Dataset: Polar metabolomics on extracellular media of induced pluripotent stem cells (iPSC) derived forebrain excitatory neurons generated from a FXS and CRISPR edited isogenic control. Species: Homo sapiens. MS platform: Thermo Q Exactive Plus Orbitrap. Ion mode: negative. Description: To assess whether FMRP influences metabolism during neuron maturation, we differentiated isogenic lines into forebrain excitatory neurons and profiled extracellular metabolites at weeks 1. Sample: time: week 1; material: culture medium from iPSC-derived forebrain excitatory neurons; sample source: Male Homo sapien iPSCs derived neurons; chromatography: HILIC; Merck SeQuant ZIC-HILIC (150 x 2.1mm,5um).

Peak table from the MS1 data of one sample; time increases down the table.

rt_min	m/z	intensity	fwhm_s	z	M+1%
6.12	557.257	6.8e4	10	1	22
6.12	363.103	6.4e4	10	1	10
6.12	288.060	5.7e4	9	-	-
6.12	174.055	5.3e4	40	-	-
6.12	504.198	4.2e4	10	1	29
6.12	133.991	3.5e4	13	-	-
6.14	130.082	1.1e5	12	-	-
6.14	94.971	4.7e4	33	-	-
6.17	117.019	1.2e5	6	-	-
6.17	93.045	1.1e5	16	-	-
6.17	104.024	7.6e4	4	-	-
6.17	218.068	7.4e4	25	-	-
6.17	119.043	6.4e4	12	-	-
6.17	231.100	5.8e4	4	-	-
6.17	181.051	5.5e4	12	-	-
6.17	278.118	5.3e4	7	-	-
6.17	219.088	5.0e4	22	-	-
6.17	187.081	4.9e4	23	-	-
6.17	153.066	4.8e4	9	-	-
6.17	220.084	4.6e4	3	-	-
6.17	226.068	3.7e4	17	-	-
6.17	176.065	3.4e4	6	-	-
6.17	271.131	3.2e4	4	-	-
6.17	221.068	3.1e4	4	-	-
6.17	312.122	3.1e4	4	-	-
6.17	151.075	3.1e4	9	-	-
6.17	225.078	3.0e4	4	-	-
6.19	300.107	6.4e4	10	-	-
6.19	182.056	6.2e4	20	-	-
6.19	299.066	6.1e4	21	-	-
6.19	127.014	4.2e4	13	-	-
6.19	233.057	3.3e4	23	-	-
6.21	144.045	1.8e5	49	-	-
6.21	211.097	4.4e4	27	-	-
6.21	99.008	3.5e4	16	-	-
6.24	74.992	9.0e4	33	-	-
6.24	305.032	6.6e4	22	-	-
6.24	84.019	4.8e4	22	-	-
6.24	147.044	4.1e4	25	-	-
6.24	331.029	3.7e4	13	-	-
6.24	155.045	3.3e4	22	-	-
6.26	117.020	9.3e4	7	-	-
6.26	263.077	8.1e4	13	-	-
6.26	124.039	3.8e4	22	-	-
6.29	79.956	6.0e4	14	-	-
6.29	151.039	4.0e4	14	-	-
6.29	207.088	3.9e4	7	-	-
6.31	113.023	6.3e4	45	-	-
6.31	180.957	5.4e4	14	-	-
6.31	140.965	3.4e4	10	-	-
6.33	281.108	1.2e5	13	-	-
6.33	130.081	7.3e4	10	-	-
6.33	228.932	6.9e4	20	-	-
6.33	188.939	4.3e4	13	-	-
6.33	222.915	3.3e4	14	-	-
6.33	106.036	3.0e4	7	-	-
6.34	243.062	4.6e4	32	-	-
6.36	116.927	1.5e5	57	-	-
6.36	162.959	1.4e5	19	-	-
6.36	117.020	7.7e4	7	-	-
6.36	156.942	7.1e4	16	-	-
6.36	215.068	6.8e4	20	-	-
6.36	194.905	6.6e4	37	-	-
6.36	122.071	5.4e4	14	-	-
6.36	189.089	4.1e4	7	-	-
6.36	135.038	3.6e4	6	-	-
6.36	106.044	3.1e4	6	-	-
6.38	269.148	4.0e4	9	-	-
6.38	312.012	3.5e4	20	-	-
6.41	171.040	5.1e4	10	-	-
6.41	122.966	5.0e4	20	-	-
6.43	127.075	4.3e4	19	-	-
6.46	217.072	1.9e5	16	-	-
6.46	90.970	1.9e5	37	-	-
6.46	117.020	1.0e5	4	-	-
6.46	151.025	8.5e4	13	-	-
6.46	168.049	5.6e4	25	-	-
6.46	143.070	5.4e4	40	-	-
6.46	174.030	4.7e4	16	-	-
6.46	164.065	4.4e4	9	-	-
6.46	149.082	4.2e4	10	-	-
6.46	207.088	4.1e4	6	-	-
6.46	197.057	4.1e4	14	-	-
6.46	123.067	3.8e4	6	-	-
6.46	119.035	3.7e4	9	-	-
6.46	188.082	3.3e4	6	-	-
6.46	134.054	3.1e4	13	-	-
6.46	235.953	3.1e4	6	-	-
6.46	186.041	3.0e4	7	-	-
6.48	154.086	6.4e4	42	-	-
6.48	129.018	4.8e4	43	-	-
6.50	116.065	2.4e5	13	-	-
6.50	154.946	1.7e5	47	-	-
6.50	174.061	9.4e4	16	-	-
6.50	206.046	7.1e4	40	-	-
6.50	201.049	6.5e4	13	-	-
6.50	166.017	5.8e4	9	-	-
6.50	208.934	5.6e4	16	-	-
6.50	214.054	4.5e4	10	-	-
6.50	232.925	3.7e4	40	-	-
6.50	234.872	3.2e4	26	-	-
6.51	255.133	2.4e5	14	-	-
6.53	186.113	2.7e5	47	1	16
6.53	156.063	6.4e4	17	-	-
6.53	190.039	6.1e4	10	-	-
6.53	157.086	4.9e4	26	-	-
6.53	151.039	3.9e4	10	-	-
6.53	238.870	3.8e4	25	-	-
6.53	78.966	3.5e4	11	-	-
6.53	327.160	3.4e4	17	-	-
6.53	230.032	3.1e4	10	-	-
6.53	234.036	4.6e4	16	-	-
6.55	187.097	7.7e4	29	-	-
6.55	192.066	5.2e4	11	-	-
6.55	96.968	5.1e4	6	-	-
6.55	72.008	4.4e4	40	-	-
6.55	130.050	4.1e4	11	-	-
6.55	200.173	3.6e4	6	-	-
6.55	300.008	3.3e4	14	-	-
6.57	235.121	2.1e5	74	1	14
6.57	230.104	2.1e5	47	-	-
6.57	96.976	1.0e5	88	-	-
6.57	132.867	6.8e4	29	-	-
6.57	346.058	6.2e4	10	-	-
6.57	135.044	6.2e4	45	-	-
6.57	262.029	5.5e4	12	-	-
6.57	291.066	3.8e4	11	-	-
6.57	256.136	3.7e4	11	-	-
6.57	80.010	3.6e4	6	-	-
6.58	339.200	7.8e4	60	-	-
6.60	194.043	1.7e5	17	-	-
6.60	74.992	7.3e4	16	-	-
6.60	289.071	6.1e4	10	-	-
6.60	216.052	5.1e4	11	-	-
6.60	237.871	3.8e4	32	-	-
6.60	255.088	3.3e4	4	-	-
6.60	291.200	3.2e4	6	-	-
6.60	277.113	3.2e4	10	-	-
6.62	121.087	2.0e5	16	-	-
6.62	95.060	5.9e4	7	-	-
6.62	155.045	4.9e4	6	-	-
6.62	103.039	4.6e4	10	-	-
6.62	345.060	3.2e4	14	-	-
6.65	276.109	2.2e5	14	-	-
6.65	116.030	1.9e5	13	-	-
6.65	116.110	1.9e5	4	-	-
6.65	156.066	9.0e4	23	-	-
6.65	297.153	6.3e4	30	-	-
6.65	130.929	5.8e4	40	-	-
6.65	240.871	5.6e4	30	-	-
6.65	253.117	5.4e4	7	-	-
6.65	170.118	4.9e4	7	-	-
6.65	281.116	4.8e4	10	-	-
6.65	185.154	4.2e4	10	-	-
6.65	278.104	3.2e4	14	-	-
6.67	144.066	6.8e4	29	-	-
6.67	245.992	4.0e4	15	-	-
6.69	116.083	2.4e5	7	-	-
6.69	116.059	2.1e5	6	-	-
6.69	116.111	1.3e5	10	-	-
6.69	108.032	8.8e4	10	-	-
6.69	244.084	7.4e4	9	-	-
6.69	168.049	5.5e4	7	-	-
6.69	220.101	4.6e4	37	-	-
6.69	265.121	4.5e4	4	-	-
6.69	232.120	4.5e4	4	-	-
6.69	242.068	4.2e4	6	-	-
6.69	245.079	4.1e4	6	-	-
6.69	256.120	3.6e4	4	-	-
6.69	260.115	3.6e4	4	-	-
6.69	225.098	3.5e4	4	-	-
6.69	290.116	3.4e4	7	-	-
6.69	283.096	3.4e4	7	-	-
6.69	287.126	3.4e4	4	-	-
6.69	267.112	3.2e4	3	-	-
6.69	256.096	3.1e4	9	-	-
6.72	119.024	2.8e5	13	-	-
6.72	204.089	2.8e5	76	-	-
6.72	213.089	2.8e5	17	-	-
6.72	117.019	2.6e5	6	-	-
6.72	123.019	2.5e5	10	-	-
6.72	152.045	2.5e5	9	-	-
6.72	185.083	2.4e5	11	-	-
6.72	214.073	2.4e5	13	-	-
6.72	94.003	2.4e5	6	-	-
6.72	134.071	2.4e5	6	-	-
6.72	164.046	2.4e5	10	-	-
6.72	111.055	2.3e5	6	-	-
6.72	150.030	2.3e5	10	-	-
6.72	120.019	2.3e5	9	-	-
6.72	135.067	2.1e5	7	-	-
6.72	212.094	2.1e5	13	-	-
6.72	160.062	2.0e5	10	-	-
6.72	147.030	1.9e5	10	-	-
6.72	191.057	1.9e5	10	-	-
6.72	196.062	1.8e5	10	-	-
6.72	200.057	1.8e5	7	-	-
6.72	203.093	1.8e5	11	-	-
6.72	166.061	1.8e5	10	-	-
6.72	239.105	1.7e5	9	-	-
